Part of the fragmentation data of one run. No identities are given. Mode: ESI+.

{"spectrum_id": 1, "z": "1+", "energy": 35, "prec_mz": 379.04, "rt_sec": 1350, "peak_list": [[310.12, 370], [311.05, 999]]}

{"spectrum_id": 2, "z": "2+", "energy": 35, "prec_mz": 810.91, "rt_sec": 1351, "peak_list": [[308.25, 37], [456.22, 37], [538.42, 31], [666.16, 192], [680.04, 782], [680.94, 112], [722.68, 234], [727.78, 53], [736.28, 999], [737.00, 791], [788.10, 294], [789.00, 45], [793.19, 132], [801.54, 55], [994.42, 60], [1065.55, 93], [1066.46, 60], [1164.55, 272], [1165.55, 171], [1166.54, 35], [1221.57, 109], [1222.56, 77]]}

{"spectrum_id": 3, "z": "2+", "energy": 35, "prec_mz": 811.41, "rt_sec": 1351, "peak_list": [[665.83, 49], [666.56, 125], [680.24, 512], [681.04, 123], [722.39, 35], [723.15, 106], [728.14, 51], [736.70, 999], [737.46, 277], [788.27, 176], [789.02, 86], [793.63, 79], [801.76, 36], [802.42, 40], [994.50, 37], [1065.52, 34], [1066.61, 48], [1164.71, 118], [1165.65, 161], [1166.62, 53], [1221.46, 29], [1222.62, 67]]}

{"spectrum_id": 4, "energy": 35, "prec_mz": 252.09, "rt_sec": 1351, "peak_list": [[206.05, 986], [234.02, 999]]}

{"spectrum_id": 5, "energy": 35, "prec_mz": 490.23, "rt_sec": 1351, "peak_list": [[207.20, 87], [437.28, 40], [455.11, 999], [481.01, 44]]}

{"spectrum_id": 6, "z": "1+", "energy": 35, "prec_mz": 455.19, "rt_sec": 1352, "peak_list": [[147.18, 40], [149.00, 21], [150.96, 21], [161.04, 27], [171.19, 27], [189.21, 321], [190.93, 27], [207.15, 393], [213.13, 59], [231.02, 577], [249.10, 108], [273.20, 78], [291.14, 419], [297.28, 199], [301.25, 27], [315.11, 118], [333.18, 119], [369.33, 22], [401.05, 68], [411.54, 29], [419.16, 351], [437.14, 999]]}

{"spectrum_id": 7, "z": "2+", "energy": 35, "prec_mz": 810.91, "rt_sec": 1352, "peak_list": [[308.19, 57], [456.25, 47], [665.78, 113], [666.48, 116], [679.95, 510], [680.58, 295], [722.64, 196], [728.02, 94], [736.38, 999], [737.02, 771], [788.11, 296], [788.90, 45], [793.20, 133], [793.92, 55], [801.70, 75], [994.46, 68], [1065.53, 124], [1066.51, 55], [1164.54, 304], [1165.55, 154], [1221.57, 115], [1222.58, 62]]}

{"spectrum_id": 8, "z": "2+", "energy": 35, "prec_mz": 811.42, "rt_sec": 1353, "peak_list": [[308.24, 33], [666.13, 95], [666.84, 36], [680.14, 468], [681.02, 128], [722.77, 122], [723.56, 39], [727.74, 41], [736.72, 999], [737.58, 184], [788.24, 187], [788.96, 68], [793.73, 88], [801.93, 58], [994.40, 35], [1065.49, 42], [1066.47, 74], [1164.58, 134], [1165.57, 125], [1166.61, 42], [1221.53, 56], [1222.52, 86]]}

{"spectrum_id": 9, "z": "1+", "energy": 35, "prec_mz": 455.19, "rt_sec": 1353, "peak_list": [[151.04, 31], [174.29, 32], [189.12, 310], [207.14, 331], [209.10, 31], [213.25, 37], [231.09, 557], [249.12, 95], [255.19, 50], [273.30, 87], [279.32, 32], [291.15, 358], [297.18, 159], [301.43, 40], [315.17, 185], [333.23, 117], [369.24, 55], [401.27, 61], [411.36, 35], [419.23, 377], [436.52, 59], [437.22, 999]]}

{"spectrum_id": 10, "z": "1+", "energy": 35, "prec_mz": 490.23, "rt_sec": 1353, "peak_list": [[207.12, 43], [291.27, 48], [304.03, 22], [354.36, 21], [401.28, 28], [437.05, 63], [455.00, 999], [472.33, 66], [473.53, 37]]}

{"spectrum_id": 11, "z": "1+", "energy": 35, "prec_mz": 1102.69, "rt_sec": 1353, "peak_list": [[339.22, 63], [391.22, 36], [485.30, 218], [486.29, 178], [504.28, 50], [536.20, 40], [607.36, 84], [632.37, 44], [647.36, 299], [648.33, 176], [665.28, 999], [666.29, 464], [834.39, 36], [891.43, 60], [892.47, 104], [893.40, 55], [970.40, 55], [971.56, 43], [1043.38, 97], [1044.54, 139], [1083.55, 215], [1084.63, 248]]}

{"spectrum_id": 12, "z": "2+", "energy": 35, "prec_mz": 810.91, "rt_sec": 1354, "peak_list": [[308.27, 27], [665.80, 79], [666.42, 56], [680.06, 495], [680.96, 62], [722.60, 135], [727.72, 89], [736.57, 999], [737.47, 90], [788.09, 214], [788.99, 37], [793.27, 103], [793.96, 22], [801.79, 35], [994.44, 43], [1065.54, 96], [1066.63, 45], [1164.53, 182], [1165.50, 102], [1166.56, 28], [1221.56, 64], [1222.60, 49]]}

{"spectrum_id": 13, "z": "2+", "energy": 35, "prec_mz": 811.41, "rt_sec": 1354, "peak_list": [[456.23, 38], [666.48, 126], [680.22, 642], [680.95, 173], [722.74, 142], [723.60, 45], [728.01, 66], [736.29, 418], [737.06, 999], [737.97, 64], [788.15, 180], [788.94, 91], [793.02, 33], [793.70, 85], [802.07, 86], [1065.56, 87], [1066.51, 68], [1164.53, 122], [1165.55, 209], [1166.57, 41], [1221.61, 52], [1222.52, 80]]}

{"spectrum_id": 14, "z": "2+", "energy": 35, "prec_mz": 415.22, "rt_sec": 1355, "peak_list": [[406.26, 999]]}

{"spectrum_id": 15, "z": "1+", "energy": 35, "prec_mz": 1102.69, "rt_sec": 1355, "peak_list": [[339.22, 64], [485.33, 159], [486.36, 228], [487.31, 51], [504.18, 56], [607.32, 73], [608.39, 60], [633.41, 71], [647.34, 285], [648.39, 200], [665.30, 942], [666.29, 999], [746.41, 42], [835.54, 41], [891.36, 44], [892.48, 111], [893.43, 52], [971.58, 62], [1043.38, 63], [1044.45, 167], [1083.74, 146], [1084.56, 399]]}

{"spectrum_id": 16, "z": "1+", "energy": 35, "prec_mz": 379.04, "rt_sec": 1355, "peak_list": [[310.02, 303], [311.03, 999]]}

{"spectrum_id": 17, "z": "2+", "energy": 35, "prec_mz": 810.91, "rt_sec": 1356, "peak_list": [[308.34, 35], [666.10, 116], [679.80, 242], [680.47, 236], [722.61, 133], [723.48, 24], [727.54, 53], [736.59, 999], [737.59, 86], [788.06, 185], [789.05, 28], [793.29, 83], [794.02, 25], [801.57, 43], [994.47, 42], [1065.51, 66], [1066.63, 37], [1164.57, 162], [1165.57, 97], [1221.68, 66], [1222.65, 34]]}

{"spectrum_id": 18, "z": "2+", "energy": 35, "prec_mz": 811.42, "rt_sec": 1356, "peak_list": [[666.21, 130], [666.92, 36], [680.23, 530], [680.98, 133], [683.12, 31], [722.79, 163], [723.61, 37], [728.17, 63], [736.81, 999], [737.56, 304], [788.29, 260], [788.98, 78], [793.63, 73], [995.56, 35], [1065.60, 50], [1066.55, 80], [1164.58, 107], [1165.62, 224], [1166.66, 60], [1221.59, 53], [1222.68, 62], [1223.63, 32]]}

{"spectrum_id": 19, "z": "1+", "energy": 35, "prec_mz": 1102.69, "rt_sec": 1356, "peak_list": [[339.21, 94], [485.28, 271], [486.35, 170], [487.33, 44], [504.37, 40], [536.16, 44], [607.35, 109], [608.42, 73], [647.33, 267], [648.38, 241], [665.30, 999], [666.33, 733], [746.44, 42], [891.40, 64], [892.47, 115], [893.50, 56], [970.50, 41], [971.55, 92], [1043.50, 112], [1044.57, 144], [1083.50, 128], [1084.68, 323]]}

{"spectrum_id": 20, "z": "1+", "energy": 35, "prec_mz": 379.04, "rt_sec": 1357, "peak_list": [[310.07, 332], [311.04, 999]]}

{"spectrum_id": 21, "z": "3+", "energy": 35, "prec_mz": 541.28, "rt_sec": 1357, "peak_list": [[491.53, 160], [498.02, 29], [509.43, 39], [510.14, 76], [525.57, 66], [526.27, 20], [680.40, 42], [736.93, 999]]}

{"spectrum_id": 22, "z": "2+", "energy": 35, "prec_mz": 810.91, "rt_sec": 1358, "peak_list": [[308.25, 38], [666.09, 118], [679.84, 263], [680.47, 284], [722.58, 135], [727.81, 62], [736.56, 999], [737.42, 122], [787.91, 134], [788.66, 76], [793.07, 96], [794.09, 30], [994.44, 44], [1065.48, 84], [1066.46, 37], [1164.58, 194], [1165.51, 95], [1166.63, 24], [1221.60, 70], [1222.64, 49]]}

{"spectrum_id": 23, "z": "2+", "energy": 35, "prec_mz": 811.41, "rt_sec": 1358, "peak_list": [[666.45, 46], [680.18, 399], [681.04, 125], [722.94, 102], [727.84, 31], [728.65, 26], [736.93, 999], [737.97, 45], [788.58, 198], [789.50, 31], [793.30, 29], [793.91, 34], [801.83, 29], [802.51, 26], [995.46, 32], [1065.62, 38], [1066.65, 56], [1164.66, 75], [1165.54, 111], [1166.67, 69], [1221.64, 27], [1222.58, 55]]}

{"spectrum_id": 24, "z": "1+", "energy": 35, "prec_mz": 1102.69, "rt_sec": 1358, "peak_list": [[339.22, 84], [485.29, 198], [486.30, 203], [487.31, 71], [607.29, 84], [608.28, 74], [633.23, 38], [647.24, 262], [648.40, 280], [665.28, 783], [666.28, 999], [746.47, 64], [860.34, 45], [891.56, 44], [892.48, 117], [893.37, 59], [971.52, 67], [989.67, 43], [1044.37, 238], [1074.60, 56], [1083.77, 65], [1084.52, 363]]}

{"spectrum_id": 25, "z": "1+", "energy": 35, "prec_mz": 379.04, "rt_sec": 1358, "peak_list": [[309.97, 313], [310.96, 999]]}

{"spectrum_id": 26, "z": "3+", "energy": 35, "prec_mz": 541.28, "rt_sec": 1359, "peak_list": [[491.54, 153], [498.38, 21], [509.88, 123], [525.98, 83], [529.42, 25], [583.11, 27], [626.34, 20], [680.35, 49], [736.82, 999], [737.47, 154]]}

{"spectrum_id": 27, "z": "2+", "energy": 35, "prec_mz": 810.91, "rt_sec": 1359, "peak_list": [[308.17, 25], [666.16, 86], [680.06, 445], [680.88, 31], [722.58, 111], [727.84, 51], [728.45, 22], [736.60, 999], [737.44, 89], [787.92, 116], [788.70, 69], [793.32, 50], [794.00, 36], [801.42, 40], [802.12, 25], [994.49, 43], [1065.49, 75], [1066.48, 25], [1164.57, 164], [1165.51, 87], [1221.55, 71], [1222.59, 56]]}

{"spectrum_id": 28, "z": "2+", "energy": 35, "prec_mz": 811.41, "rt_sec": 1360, "peak_list": [[665.80, 56], [666.56, 139], [680.19, 565], [680.97, 168], [722.73, 132], [723.48, 61], [728.65, 51], [736.44, 485], [737.08, 999], [737.92, 68], [787.92, 80], [788.77, 261], [793.63, 114], [801.73, 63], [995.51, 47], [1065.50, 51], [1066.44, 81], [1164.55, 131], [1165.56, 234], [1166.60, 68], [1221.51, 71], [1222.45, 91]]}

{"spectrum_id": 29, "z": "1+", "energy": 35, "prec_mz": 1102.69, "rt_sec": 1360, "peak_list": [[339.28, 96], [485.38, 194], [486.31, 158], [487.45, 56], [504.21, 65], [598.49, 53], [599.39, 47], [607.22, 51], [608.34, 55], [632.30, 45], [647.34, 239], [648.48, 235], [665.23, 832], [666.24, 999], [892.59, 103], [893.47, 94], [971.44, 91], [1043.52, 75], [1044.49, 237], [1074.74, 43], [1083.84, 145], [1084.73, 392]]}

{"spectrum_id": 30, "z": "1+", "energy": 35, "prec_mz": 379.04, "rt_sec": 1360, "peak_list": [[310.00, 321], [311.00, 999]]}

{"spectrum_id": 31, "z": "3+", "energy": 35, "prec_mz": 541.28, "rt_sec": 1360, "peak_list": [[482.28, 21], [491.59, 164], [498.00, 47], [509.73, 98], [526.15, 26], [583.11, 20], [680.18, 37], [736.94, 999]]}

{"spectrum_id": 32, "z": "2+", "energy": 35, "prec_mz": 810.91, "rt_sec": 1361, "peak_list": [[308.31, 30], [456.14, 28], [665.81, 77], [666.51, 82], [680.10, 523], [680.95, 47], [722.66, 137], [728.21, 51], [736.60, 999], [737.44, 79], [788.15, 217], [793.18, 95], [793.91, 28], [801.60, 30], [994.43, 44], [1065.50, 82], [1066.50, 48], [1136.58, 20], [1164.56, 199], [1165.52, 102], [1221.60, 54], [1222.56, 42]]}

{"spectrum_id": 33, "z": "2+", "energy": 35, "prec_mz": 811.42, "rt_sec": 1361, "peak_list": [[666.10, 173], [667.01, 44], [680.23, 842], [681.50, 49], [722.68, 182], [727.73, 79], [728.63, 37], [736.35, 900], [737.09, 999], [787.85, 179], [788.57, 188], [793.32, 124], [794.13, 65], [801.73, 95], [994.55, 53], [1065.44, 93], [1066.49, 72], [1164.56, 225], [1165.55, 165], [1166.61, 52], [1221.60, 91], [1222.62, 52]]}

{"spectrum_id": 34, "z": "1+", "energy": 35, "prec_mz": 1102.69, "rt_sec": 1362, "peak_list": [[339.24, 79], [357.37, 38], [485.35, 211], [486.31, 206], [487.25, 47], [607.35, 97], [608.29, 49], [632.79, 45], [647.28, 204], [648.33, 254], [665.31, 999], [666.29, 725], [891.41, 64], [892.43, 93], [893.56, 72], [970.42, 47], [971.36, 56], [989.66, 51], [1043.49, 79], [1044.58, 168], [1083.60, 123], [1084.67, 398]]}

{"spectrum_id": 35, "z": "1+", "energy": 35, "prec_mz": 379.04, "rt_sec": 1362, "peak_list": [[310.12, 364], [311.04, 999]]}

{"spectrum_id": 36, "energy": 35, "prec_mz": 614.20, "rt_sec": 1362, "peak_list": [[197.92, 146], [307.98, 132], [397.16, 160], [399.38, 474], [400.34, 368], [401.32, 194], [424.26, 154], [451.32, 190], [452.35, 475], [484.09, 133], [502.54, 176], [507.62, 236], [520.57, 143], [535.12, 120], [539.29, 349], [547.54, 160], [566.23, 336], [568.59, 214], [583.29, 132], [596.44, 999], [597.42, 218], [599.99, 149]]}

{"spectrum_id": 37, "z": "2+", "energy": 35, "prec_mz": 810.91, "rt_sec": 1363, "peak_list": [[308.22, 33], [665.96, 144], [666.66, 85], [680.12, 636], [722.64, 179], [727.68, 48], [728.49, 39], [736.44, 999], [737.08, 521], [780.27, 29], [788.14, 285], [793.23, 108], [794.00, 57], [801.71, 58], [994.40, 58], [1065.47, 80], [1066.56, 52], [1164.53, 205], [1165.59, 102], [1166.56, 28], [1221.63, 80], [1222.63, 44]]}

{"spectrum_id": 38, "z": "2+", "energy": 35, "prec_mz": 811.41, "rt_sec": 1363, "peak_list": [[666.22, 144], [679.85, 111], [680.47, 608], [722.72, 128], [723.42, 45], [728.18, 73], [736.44, 423], [737.08, 999], [737.98, 41], [788.30, 174], [788.97, 112], [793.60, 144], [802.41, 45], [995.44, 50], [1065.54, 54], [1066.46, 74], [1164.49, 102], [1165.54, 220], [1166.56, 77], [1221.62, 56], [1222.58, 80], [1223.64, 38]]}

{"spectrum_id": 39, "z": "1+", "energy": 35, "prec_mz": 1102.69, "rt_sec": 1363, "peak_list": [[339.22, 130], [485.30, 175], [486.27, 171], [504.35, 66], [514.34, 70], [599.29, 53], [607.35, 105], [608.42, 70], [647.29, 319], [648.30, 326], [665.32, 837], [666.35, 999], [745.91, 56], [835.35, 56], [876.47, 49], [891.41, 59], [892.39, 135], [893.42, 83], [971.53, 106], [989.61, 55], [1044.45, 329], [1084.59, 625]]}

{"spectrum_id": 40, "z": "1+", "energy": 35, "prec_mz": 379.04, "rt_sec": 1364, "peak_list": [[309.97, 327], [311.03, 999]]}

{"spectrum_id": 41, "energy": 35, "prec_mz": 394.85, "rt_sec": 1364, "peak_list": [[135.22, 272], [160.06, 159], [167.22, 210], [179.58, 120], [215.11, 111], [216.28, 140], [246.06, 233], [297.09, 216], [306.86, 271], [307.92, 455], [311.66, 385], [313.03, 466], [349.16, 196], [351.41, 191], [358.31, 276], [362.22, 135], [363.47, 219], [365.39, 138], [367.22, 266], [376.24, 301], [377.19, 999], [377.89, 270]]}

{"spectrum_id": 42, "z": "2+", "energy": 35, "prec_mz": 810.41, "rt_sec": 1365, "peak_list": [[308.19, 25], [439.25, 22], [456.25, 35], [538.36, 30], [665.84, 68], [666.56, 62], [680.12, 491], [681.00, 54], [722.58, 137], [727.67, 46], [736.62, 999], [737.44, 96], [788.10, 231], [793.60, 73], [801.73, 53], [994.46, 40], [1065.43, 85], [1066.40, 54], [1164.56, 194], [1165.54, 111], [1221.61, 75], [1222.63, 53]]}

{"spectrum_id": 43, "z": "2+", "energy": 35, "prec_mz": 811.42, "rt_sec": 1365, "peak_list": [[308.23, 25], [666.14, 100], [680.14, 418], [680.91, 59], [722.71, 98], [723.50, 43], [728.04, 52], [736.68, 999], [737.56, 204], [788.27, 185], [789.09, 45], [793.36, 40], [793.99, 53], [802.02, 78], [994.45, 32], [1065.53, 61], [1066.46, 35], [1164.48, 120], [1165.49, 115], [1166.55, 42], [1221.62, 45], [1222.55, 41]]}

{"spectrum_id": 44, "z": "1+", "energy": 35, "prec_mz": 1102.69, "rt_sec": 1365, "peak_list": [[339.17, 80], [485.29, 145], [486.28, 182], [504.26, 45], [607.31, 67], [608.37, 78], [647.39, 225], [648.44, 272], [665.35, 796], [666.34, 999], [835.44, 49], [874.83, 39], [891.45, 39], [892.41, 119], [893.43, 115], [971.48, 127], [989.54, 40], [1043.62, 58], [1044.48, 248], [1074.55, 61], [1083.82, 66], [1084.60, 480]]}

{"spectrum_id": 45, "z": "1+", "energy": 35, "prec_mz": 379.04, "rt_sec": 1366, "peak_list": [[310.05, 330], [311.04, 999]]}

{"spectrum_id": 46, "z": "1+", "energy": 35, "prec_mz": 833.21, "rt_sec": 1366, "peak_list": [[281.50, 77], [321.13, 122], [333.08, 214], [456.13, 119], [476.07, 84], [494.95, 81], [554.02, 235], [582.23, 67], [669.57, 118], [670.42, 257], [702.46, 131], [748.27, 75], [758.82, 149], [759.54, 78], [782.97, 269], [794.75, 161], [797.59, 89], [808.54, 113], [809.59, 999], [810.99, 206], [814.72, 140], [815.92, 66]]}

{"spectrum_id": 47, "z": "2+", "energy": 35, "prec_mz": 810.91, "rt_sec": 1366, "peak_list": [[308.29, 55], [456.33, 42], [665.81, 150], [666.61, 113], [680.08, 941], [680.95, 53], [722.64, 235], [728.08, 59], [736.29, 999], [736.99, 837], [788.13, 304], [788.96, 59], [792.87, 71], [793.62, 119], [801.76, 63], [994.56, 77], [1065.55, 139], [1066.54, 85], [1164.55, 310], [1165.54, 187], [1221.57, 105], [1222.61, 62]]}

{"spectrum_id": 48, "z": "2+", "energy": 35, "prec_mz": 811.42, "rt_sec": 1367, "peak_list": [[665.81, 37], [666.61, 67], [680.11, 419], [681.06, 64], [722.70, 98], [723.54, 22], [727.70, 29], [736.78, 999], [788.16, 144], [788.96, 48], [793.65, 77], [801.80, 51], [994.44, 25], [995.47, 21], [1065.54, 58], [1066.52, 38], [1164.64, 122], [1165.60, 87], [1166.60, 30], [1221.60, 52], [1222.63, 36]]}

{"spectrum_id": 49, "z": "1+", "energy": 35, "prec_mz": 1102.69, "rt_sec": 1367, "peak_list": [[339.22, 61], [485.30, 243], [486.30, 196], [487.17, 61], [504.31, 73], [514.20, 46], [536.31, 42], [607.30, 96], [608.44, 79], [632.49, 46], [647.29, 217], [648.24, 306], [665.31, 999], [666.29, 759], [891.39, 52], [892.41, 108], [971.57, 51], [989.50, 63], [1043.29, 77], [1044.40, 225], [1083.56, 140], [1084.55, 358]]}

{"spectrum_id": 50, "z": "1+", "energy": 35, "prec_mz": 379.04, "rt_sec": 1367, "peak_list": [[310.12, 396], [311.04, 999]]}

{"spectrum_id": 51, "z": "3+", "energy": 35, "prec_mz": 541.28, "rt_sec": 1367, "peak_list": [[491.64, 175], [497.71, 38], [509.79, 119], [526.06, 54], [680.16, 38], [736.78, 999], [737.42, 219]]}

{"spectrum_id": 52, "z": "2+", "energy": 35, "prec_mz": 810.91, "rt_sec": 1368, "peak_list": [[308.31, 30], [626.39, 24], [665.80, 98], [666.55, 53], [679.91, 274], [680.54, 230], [722.69, 108], [727.75, 70], [736.56, 999], [737.51, 99], [788.12, 198], [789.02, 33], [793.45, 93], [801.69, 49], [994.49, 34], [1065.53, 74], [1066.55, 31], [1164.48, 176], [1165.50, 105], [1166.59, 34], [1221.60, 81], [1222.63, 61]]}

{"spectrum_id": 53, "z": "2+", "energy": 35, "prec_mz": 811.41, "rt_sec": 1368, "peak_list": [[666.22, 96], [667.05, 46], [680.25, 463], [681.08, 126], [722.71, 99], [728.14, 28], [736.82, 999], [737.54, 267], [788.18, 161], [789.16, 36], [793.69, 122], [794.74, 35], [802.09, 51], [994.59, 33], [995.52, 50], [1065.40, 47], [1066.46, 48], [1164.67, 86], [1165.63, 129], [1166.57, 47], [1221.65, 37], [1222.61, 67]]}

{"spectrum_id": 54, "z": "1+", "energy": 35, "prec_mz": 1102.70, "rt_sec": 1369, "peak_list": [[339.19, 67], [485.32, 244], [486.33, 220], [514.40, 49], [607.16, 76], [608.41, 62], [632.34, 52], [647.28, 304], [648.34, 318], [665.30, 999], [666.35, 770], [745.42, 50], [891.66, 74], [892.46, 89], [893.27, 78], [970.42, 47], [971.38, 84], [989.59, 50], [1043.46, 128], [1044.43, 177], [1083.67, 171], [1084.69, 427]]}

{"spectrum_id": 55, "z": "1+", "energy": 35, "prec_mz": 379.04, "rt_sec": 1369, "peak_list": [[309.99, 327], [310.97, 999]]}

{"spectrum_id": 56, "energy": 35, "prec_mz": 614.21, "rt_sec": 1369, "peak_list": [[367.54, 271], [370.30, 289], [398.11, 463], [399.35, 366], [400.42, 999], [449.26, 333], [451.53, 927], [452.25, 436], [456.37, 384], [483.32, 245], [514.05, 245], [539.55, 367], [549.88, 340], [555.27, 225], [566.81, 787], [581.35, 298], [582.71, 230], [583.98, 332], [590.95, 233], [595.26, 381], [596.29, 683], [597.08, 983]]}

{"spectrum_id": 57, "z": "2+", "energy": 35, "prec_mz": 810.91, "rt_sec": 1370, "peak_list": [[666.08, 114], [671.17, 21], [679.80, 285], [680.49, 233], [722.57, 121], [723.47, 27], [727.64, 49], [736.60, 999], [737.47, 84], [788.12, 178], [789.04, 22], [793.22, 57], [793.95, 31], [801.69, 32], [994.48, 39], [1065.43, 83], [1066.51, 28], [1164.55, 140], [1165.56, 80], [1221.58, 85], [1222.62, 36]]}

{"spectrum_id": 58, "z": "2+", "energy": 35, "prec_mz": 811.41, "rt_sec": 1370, "peak_list": [[666.16, 148], [680.16, 601], [681.05, 157], [722.68, 144], [723.60, 68], [727.93, 106], [736.31, 541], [737.08, 999], [788.27, 254], [789.05, 58], [792.89, 43], [793.62, 80], [801.69, 86], [994.47, 43], [995.41, 47], [1065.46, 67], [1066.40, 70], [1164.48, 172], [1165.56, 154], [1166.58, 47], [1221.52, 60], [1222.59, 72]]}

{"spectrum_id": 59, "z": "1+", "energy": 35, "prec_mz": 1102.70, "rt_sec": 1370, "peak_list": [[339.35, 88], [485.33, 244], [486.29, 256], [487.31, 51], [504.32, 67], [505.27, 62], [607.28, 78], [608.41, 128], [647.37, 197], [648.36, 293], [665.33, 927], [666.28, 999], [875.65, 48], [891.37, 62], [892.50, 158], [893.44, 47], [971.58, 56], [989.50, 64], [1043.61, 73], [1044.42, 302], [1083.55, 97], [1084.67, 534]]}

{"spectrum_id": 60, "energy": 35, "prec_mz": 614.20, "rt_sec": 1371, "peak_list": [[195.31, 142], [348.22, 146], [371.35, 245], [398.37, 232], [399.55, 319], [400.60, 290], [401.30, 207], [409.17, 113], [438.43, 132], [440.28, 130], [448.35, 436], [450.03, 120], [451.40, 454], [452.62, 318], [456.09, 139], [457.95, 216], [481.26, 167], [490.70, 127], [539.30, 364], [567.17, 661], [595.56, 283], [596.57, 999]]}

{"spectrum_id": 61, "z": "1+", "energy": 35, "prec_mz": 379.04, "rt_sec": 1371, "peak_list": [[310.14, 377], [311.02, 999]]}

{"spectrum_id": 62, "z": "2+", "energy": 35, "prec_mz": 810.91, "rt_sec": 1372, "peak_list": [[666.13, 136], [671.26, 29], [680.11, 553], [680.99, 58], [722.59, 105], [727.64, 30], [728.36, 30], [736.59, 999], [737.45, 105], [788.08, 156], [789.01, 32], [793.19, 79], [794.20, 44], [801.74, 41], [994.55, 34], [995.51, 29], [1065.48, 69], [1164.55, 130], [1165.48, 106], [1166.68, 29], [1221.57, 72], [1222.65, 50]]}

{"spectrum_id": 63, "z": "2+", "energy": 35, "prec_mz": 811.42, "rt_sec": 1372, "peak_list": [[665.90, 72], [666.52, 76], [680.19, 428], [680.96, 118], [681.68, 28], [722.72, 137], [728.18, 54], [736.67, 999], [737.47, 296], [788.21, 150], [789.06, 57], [793.55, 116], [794.69, 25], [802.12, 50], [994.38, 40], [1065.51, 50], [1066.43, 61], [1164.48, 146], [1165.52, 141], [1166.57, 47], [1221.64, 47], [1222.60, 48]]}

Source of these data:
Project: Comparison of leaf metabolites among spinach varieties 2
Repository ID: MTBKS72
